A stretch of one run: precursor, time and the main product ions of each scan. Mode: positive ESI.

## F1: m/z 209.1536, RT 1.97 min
++++, over 50%: 209.154 151.112 149.096 125.096. +++, 20 to 50%: 203.939 191.143 163.148 153.091 149.133 121.101 107.086 97.102 95.086 83.050. ++, 5 to 20%: 185.928 173.133 165.127 135.081 133.101 109.101 99.081 93.070 85.065 83.086 81.070 69.071 69.034 55.055.

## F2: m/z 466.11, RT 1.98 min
++++, over 50%: 303.050. +++, 20 to 50%: 304.053. ++, 5 to 20%: 85.029. +, up to 5%: 305.055 97.029 69.034.

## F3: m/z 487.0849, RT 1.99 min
++++, over 50%: 163.039. +++, 20 to 50%: 153.018 135.044. ++, 5 to 20%: 325.031 324.024 164.042 145.028. +, up to 5%: 185.042 107.049 79.055.

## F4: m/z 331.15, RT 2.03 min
++++, over 50%: 299.018. +++, 20 to 50%: 316.021 151.075 137.060. ++, 5 to 20%: 300.022 271.024 255.102 253.122 253.085 227.107 195.080 189.091 163.075 157.065. +, up to 5%: 285.111 223.074 221.059 111.044.

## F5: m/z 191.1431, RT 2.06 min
++++, over 50%: 191.143 173.132 133.101. +++, 20 to 50%: 131.086. ++, 5 to 20%: 158.108 150.951 149.132 149.096 147.117 146.946 145.101 135.080 134.105 121.101 119.086 109.101 107.086 105.963 105.070 97.065 95.086 93.070 91.054 81.070 79.022 62.019 61.011. +, up to 5%: 121.065.

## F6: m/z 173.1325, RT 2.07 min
++++, over 50%: 173.132. +++, 20 to 50%: 131.086. ++, 5 to 20%: 158.109 145.101. +, up to 5%: 171.117 150.014 149.978 148.976 144.093 143.085 131.930 119.086 107.950 90.948 89.940 81.070 67.055.

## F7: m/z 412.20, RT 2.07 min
++++, over 50%: 203.053. +++, 20 to 50%: 412.202 231.135 175.073 64.046. ++, 5 to 20%: 232.138 204.056 114.092. +, up to 5%: 176.077.

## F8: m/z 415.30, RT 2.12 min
++++, over 50%: 114.092. +++, 20 to 50%: 228.159. ++, 5 to 20%: 341.242 245.186 229.163 227.175 115.095. +, up to 5%: 209.165 132.102 113.108 96.081.

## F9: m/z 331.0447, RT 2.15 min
++++, over 50%: 331.045 316.021 299.018. ++, 5 to 20%: 300.023 271.023. +, up to 5%: 317.025.

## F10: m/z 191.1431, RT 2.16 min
++++, over 50%: 133.101. +++, 20 to 50%: 191.143 173.132 107.086. ++, 5 to 20%: 150.951 149.133 145.101 137.096 135.081 134.105 131.086 121.101 109.101 107.049 105.070 81.070 79.055 69.071 69.034 61.011. +, up to 5%: 163.148 158.109 147.117 146.946 135.116 95.086 93.070 83.050.

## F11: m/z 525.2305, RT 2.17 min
++++, over 50%: 525.229. ++, 5 to 20%: 335.095. +, up to 5%: 435.200 393.187 333.079 295.061 275.073 218.020 211.097 193.086 137.059 133.065 114.091 62.987 54.931 51.915.

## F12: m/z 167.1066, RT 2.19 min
++++, over 50%: 107.086 97.065. +++, 20 to 50%: 167.107 157.011 149.096 139.112 121.101 113.060 93.070 69.070. ++, 5 to 20%: 142.967 139.000 134.920 131.086 125.096 125.060 123.081 105.070 95.086 83.050 81.070 79.055 71.050 61.011 55.055 55.019. +, up to 5%: 79.022 57.034.

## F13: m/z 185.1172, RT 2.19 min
++++, over 50%: 139.112 113.060. +++, 20 to 50%: 125.096 121.101 107.086 97.065 93.070 87.045 71.050 69.071. ++, 5 to 20%: 167.107 149.096 140.115 131.086 125.060 115.039 111.044 99.044 95.086 85.065 81.070 79.055 67.055 55.055 55.019. +, up to 5%: 185.116 83.050.

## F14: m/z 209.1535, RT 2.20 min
++++, over 50%: 165.127. ++, 5 to 20%: 209.154 203.938 185.928 166.131 151.112 149.133 149.096 137.096 133.101 123.117 123.081 121.101 109.065 107.086 95.086 95.049 81.034 69.034. +, up to 5%: 191.143 186.927 147.117 135.081 83.050 81.070 69.070.

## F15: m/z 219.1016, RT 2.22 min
++++, over 50%: 189.091 174.068. +++, 20 to 50%: 219.101 201.091 159.080 159.007 131.086. ++, 5 to 20%: 192.963 191.107 190.095 186.067 175.075 170.072 169.065 158.072 157.065 157.011 152.967 150.951 141.070 134.956 129.070 61.011.

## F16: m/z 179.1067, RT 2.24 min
++++, over 50%: 179.107 133.101. +++, 20 to 50%: 161.096 107.086. ++, 5 to 20%: 150.951 134.956 119.086 105.070 93.070. +, up to 5%: 174.985 151.112 137.096 137.060 135.117 134.104 123.117 123.044 121.065 119.049 109.102 95.049 91.055 81.070 61.011.

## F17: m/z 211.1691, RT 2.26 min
++++, over 50%: 135.117 109.101. +++, 20 to 50%: 95.086. ++, 5 to 20%: 193.158 175.148 151.148 151.112 149.132 137.096 133.101 123.117 123.081 121.101 119.086 110.105 109.065 107.086 93.070 83.086 83.050 81.070 69.070 69.034 67.055 55.055. +, up to 5%: 105.070 99.081 85.065.

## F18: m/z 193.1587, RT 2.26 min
++++, over 50%: 193.159 135.117 109.101. +++, 20 to 50%: 175.148 149.132 137.096 133.101 123.081 121.101 119.086 107.086 95.086 83.050. ++, 5 to 20%: 151.148 151.111 147.117 136.120 134.104 123.117 111.080 109.065 105.070 93.070 83.086 81.070 69.070 69.034 55.055.

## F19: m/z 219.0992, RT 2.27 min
++++, over 50%: 219.100 159.007. +++, 20 to 50%: 192.962 189.091 157.011 134.956. ++, 5 to 20%: 201.091 178.945 174.067 159.080 152.967 150.951 131.085 129.069 119.086 61.011. +, up to 5%: 186.068 118.085 88.888 79.021.

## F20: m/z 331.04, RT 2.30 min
++++, over 50%: 331.045 316.021 299.018. ++, 5 to 20%: 300.023 271.023. +, up to 5%: 317.025.

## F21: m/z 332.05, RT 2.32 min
++++, over 50%: 316.021 299.019. +++, 20 to 50%: 300.022. ++, 5 to 20%: 332.048 317.025 272.027 271.024. +, up to 5%: 253.013.

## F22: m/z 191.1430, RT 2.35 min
++++, over 50%: 191.143 133.101 107.086 81.070. +++, 20 to 50%: 173.132 121.101 107.049 93.070 79.055 69.034. ++, 5 to 20%: 150.951 149.133 149.096 147.117 146.946 145.101 137.096 135.080 131.086 121.065 109.101 105.964 105.070 95.086 83.050 79.022 61.011 55.055.

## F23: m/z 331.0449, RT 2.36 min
++++, over 50%: 331.044 299.018. +++, 20 to 50%: 316.021. ++, 5 to 20%: 300.023 271.023. +, up to 5%: 317.024.

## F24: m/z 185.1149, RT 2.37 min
++++, over 50%: 185.115. ++, 5 to 20%: 166.996 134.920 133.950 117.980 116.973 79.022.

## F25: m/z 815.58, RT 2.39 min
++++, over 50%: 815.580. ++, 5 to 20%: 64.143. +, up to 5%: 96.774.

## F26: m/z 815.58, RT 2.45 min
++++, over 50%: 815.580. +, up to 5%: 806.404 776.983 582.405 415.387 379.993 141.979.

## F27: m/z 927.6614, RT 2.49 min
++++, over 50%: 927.661.

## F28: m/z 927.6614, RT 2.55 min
++++, over 50%: 927.660. +, up to 5%: 64.393.

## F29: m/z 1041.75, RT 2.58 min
++++, over 50%: 1041.748 1040.745. +, up to 5%: 1040.291.

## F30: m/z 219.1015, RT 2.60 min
++++, over 50%: 189.091. +++, 20 to 50%: 219.101 201.091 174.067 159.080 131.086. ++, 5 to 20%: 191.107 190.094 186.067 175.075 170.072 169.065 158.073 157.065 141.070 129.070. +, up to 5%: 188.083.

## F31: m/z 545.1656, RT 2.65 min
++++, over 50%: 163.039. ++, 5 to 20%: 177.054 164.042 145.028 135.044 63.927. +, up to 5%: 365.266 114.091.

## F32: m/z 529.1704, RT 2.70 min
++++, over 50%: 163.039 147.044. +++, 20 to 50%: 114.091. ++, 5 to 20%: 145.028. +, up to 5%: 135.044 119.049.

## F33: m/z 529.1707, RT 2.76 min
++++, over 50%: 163.039 147.044 114.091. ++, 5 to 20%: 228.159 209.165 164.042 145.028 119.049 96.081. +, up to 5%: 148.048 135.044 69.070.

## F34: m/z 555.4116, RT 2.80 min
++++, over 50%: 114.091. +++, 20 to 50%: 228.159. ++, 5 to 20%: 358.269 341.242 340.258 322.248 245.185 227.175 209.165. +, up to 5%: 226.191 132.102 113.108 96.081.

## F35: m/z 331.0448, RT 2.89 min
++++, over 50%: 331.044 316.020 299.018. ++, 5 to 20%: 315.013 300.022 271.023. +, up to 5%: 317.023.

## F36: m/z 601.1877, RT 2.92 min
++++, over 50%: 131.047. +++, 20 to 50%: 163.036. ++, 5 to 20%: 135.042 103.053. +, up to 5%: 132.050 95.011.

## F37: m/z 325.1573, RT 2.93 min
++++, over 50%: 325.155. +++, 20 to 50%: 163.036 63.965. ++, 5 to 20%: 133.099 81.069 63.969. +, up to 5%: 139.036 135.041 123.115 114.089 111.115 109.099 95.084 93.068 68.102 64.983 58.901.

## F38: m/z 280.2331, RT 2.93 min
++++, over 50%: 128.116 60.055. +++, 20 to 50%: 107.084. ++, 5 to 20%: 280.232 149.020 95.084 93.069 69.069. +, up to 5%: 150.024 135.114 109.099 81.069 79.053.

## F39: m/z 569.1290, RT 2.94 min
++++, over 50%: 303.049 105.034. ++, 5 to 20%: 114.092. +, up to 5%: 304.052.

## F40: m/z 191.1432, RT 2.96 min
++++, over 50%: 191.143 173.132 135.080 109.101. +++, 20 to 50%: 133.101 131.085 121.101 107.086. ++, 5 to 20%: 158.109 149.132 149.096 147.117 145.101 123.080 121.065 119.085 109.065 105.070 97.065 95.086 95.049 93.070 85.065 81.070 71.050 69.071 67.055 64.008.

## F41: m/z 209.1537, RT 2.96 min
++++, over 50%: 109.065. +++, 20 to 50%: 203.938 191.143 151.112 135.080. ++, 5 to 20%: 209.153 186.927 185.928 173.132 168.917 149.132 149.096 133.101 123.081 121.101 109.101 107.086 95.086 57.071. +, up to 5%: 185.965 153.090 147.117 139.112 131.086 110.068 93.070 71.050 69.070.

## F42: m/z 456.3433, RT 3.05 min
++++, over 50%: 114.091. +++, 20 to 50%: 228.159 63.909. ++, 5 to 20%: 341.243 245.185 227.175. +, up to 5%: 358.269 340.259.

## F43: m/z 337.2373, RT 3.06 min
++++, over 50%: 301.215 283.205 265.195 241.194 231.138 213.163 173.132 163.111 159.117 157.101 145.101 133.101 121.101 119.086 109.101 107.086 105.070 95.086 93.070 81.070. +++, 20 to 50%: 227.178 187.148 185.132 171.117 147.117 135.117 131.085 83.050.

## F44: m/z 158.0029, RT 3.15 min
++++, over 50%: 125.003 106.992. +++, 20 to 50%: 128.951 97.008 78.998 55.935. ++, 5 to 20%: 146.961 135.945 117.960 115.964. +, up to 5%: 153.956 107.951 90.948 88.969 74.938 72.938.

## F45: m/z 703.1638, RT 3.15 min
++++, over 50%: 703.162 163.039. +++, 20 to 50%: 593.125 287.052. ++, 5 to 20%: 577.132 415.097 371.075 331.079 292.166 145.029 125.021 112.912. +, up to 5%: 273.771 105.134 68.066.

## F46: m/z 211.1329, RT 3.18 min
++++, over 50%: 147.117 119.086 105.070 81.070. +++, 20 to 50%: 175.112 157.101 123.117 121.101 97.065 91.055 69.071 67.055 64.065. ++, 5 to 20%: 188.925 187.916 165.127 133.101 129.070 109.065 107.086 95.086 95.049 93.070 83.086 83.050 79.055 55.055 55.019.

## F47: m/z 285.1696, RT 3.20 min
++++, over 50%: 147.117 123.117 81.070. +++, 20 to 50%: 121.101 119.086 107.086 105.070 95.086 91.055 69.070 67.055 57.034. ++, 5 to 20%: 165.127 157.101 123.081 109.065 97.065 93.070 85.065 83.086 83.049 79.055 71.049 55.055. +, up to 5%: 224.926 133.101 127.075 99.080.

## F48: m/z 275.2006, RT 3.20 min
++++, over 50%: 275.200 147.117 133.101 119.086 105.070 81.070. +++, 20 to 50%: 159.117 145.101 131.086 107.086 95.086 93.070 91.054 79.055 67.055 55.055. ++, 5 to 20%: 257.190 173.132 163.112 149.096 135.117 121.101 117.070 109.101 109.065 107.049 69.070 57.034.

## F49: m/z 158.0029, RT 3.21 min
++++, over 50%: 125.002 106.992. +++, 20 to 50%: 128.951 97.008 55.935. ++, 5 to 20%: 146.961 135.945 115.964 90.948 78.997. +, up to 5%: 153.956 117.960 116.005 114.972 107.951 88.969 74.938.

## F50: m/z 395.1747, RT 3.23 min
++++, over 50%: 311.116 98.097. ++, 5 to 20%: 182.154. +, up to 5%: 312.119.

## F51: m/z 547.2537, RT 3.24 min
++++, over 50%: 177.054. ++, 5 to 20%: 145.028 133.101. +, up to 5%: 248.102 178.058 151.986.

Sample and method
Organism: Euphorbiaceae
Acquired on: Q-Exactive Plus
Preparation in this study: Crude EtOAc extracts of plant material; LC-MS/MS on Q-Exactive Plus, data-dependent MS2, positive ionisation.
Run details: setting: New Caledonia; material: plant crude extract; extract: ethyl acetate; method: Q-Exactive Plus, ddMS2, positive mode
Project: New Caledonian Euphorbiaceae part2
Accession: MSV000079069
